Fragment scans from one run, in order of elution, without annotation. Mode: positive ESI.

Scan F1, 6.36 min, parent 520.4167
large [20-100%]: 507.496 520.414
small [0-20%]: 87.044 143.100 232.131 233.089 339.987 351.972 362.157 380.332 381.191 381.329 382.213 383.281 470.571 498.499 508.605 512.115

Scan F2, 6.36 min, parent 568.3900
large [20-100%]: 89.059 103.076 117.090 131.107 133.084 161.113 175.091 177.111 189.043 223.155 245.158 301.223 309.277 337.314 353.299 463.281 474.750 568.388

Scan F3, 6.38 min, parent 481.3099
large [20-100%]: 89.060 337.179 337.675 481.307
small [0-20%]: 83.050 93.066 133.087 133.104 149.137 189.043 217.200 277.151 320.132 329.689 451.232 473.980 478.959 479.502

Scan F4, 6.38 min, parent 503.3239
large [20-100%]: 117.093 133.092 144.076 163.151 251.077 283.174 284.862 287.171 308.300 351.203 359.183 381.255 454.324 480.220 486.338 488.281 501.191 503.317

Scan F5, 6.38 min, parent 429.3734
large [20-100%]: 310.311 429.370
small [0-20%]: 95.087 103.076 161.117 203.090 273.134 298.278 311.313 323.156 323.188 324.385 328.243 370.739 394.270 423.163 427.263 427.351

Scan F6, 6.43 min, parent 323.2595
large [20-100%]: 109.091 139.052 143.108 169.066 183.078 184.079 185.162 209.154 247.169 248.830 262.912 271.246 277.218 278.094 284.261 302.174 308.903 323.256

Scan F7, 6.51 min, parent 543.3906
large [20-100%]: 109.093 131.111 144.078 177.113 254.177 283.260 295.368 351.748 444.017 481.268 483.362 507.489 509.999 516.995 537.106 540.988 541.843 543.392

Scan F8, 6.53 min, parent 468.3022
large [20-100%]: 283.177 304.078 314.831 468.297
small [0-20%]: 89.074 133.099 205.149 210.113 235.161 283.271 299.932 383.183 394.337 410.852 421.246 431.850 435.829 457.303

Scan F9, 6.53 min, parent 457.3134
large [20-100%]: 457.316
small [0-20%]: 89.058 131.107 163.025 228.080 230.936 245.073 271.922 272.205 303.187 318.319 323.834 413.117 423.236 433.191 433.256 451.200 455.344

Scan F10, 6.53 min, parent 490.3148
large [20-100%]: 117.094 133.086 225.185 237.850 255.233 265.149 284.263 289.068 316.049 347.153 365.192 377.201 447.247 451.458 480.334 487.348 488.363 488.793

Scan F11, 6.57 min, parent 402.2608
large [20-100%]: 166.090 263.199 278.904 280.152 282.273 288.817 307.202 320.958 375.874 376.004 383.337 385.180 392.017 393.969 400.114 400.263 400.312 402.262

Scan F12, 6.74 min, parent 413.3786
large [20-100%]: 170.153 226.216 269.264 287.271 395.187 396.355 413.373
small [0-20%]: 213.199 227.207 227.223 241.105 289.266 311.188 329.204 391.799 395.159 395.379 411.318

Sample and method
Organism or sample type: Homo sapiens
Instrument: maXis
Preparation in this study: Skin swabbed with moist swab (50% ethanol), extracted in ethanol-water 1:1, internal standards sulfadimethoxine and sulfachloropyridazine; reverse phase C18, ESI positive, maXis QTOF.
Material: facial skin swab
Method: C18 reverse phase, ESI positive, maXis
Extract: ethanol-water 1:1
Clinical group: healthy
Study: Shiseido skin samples
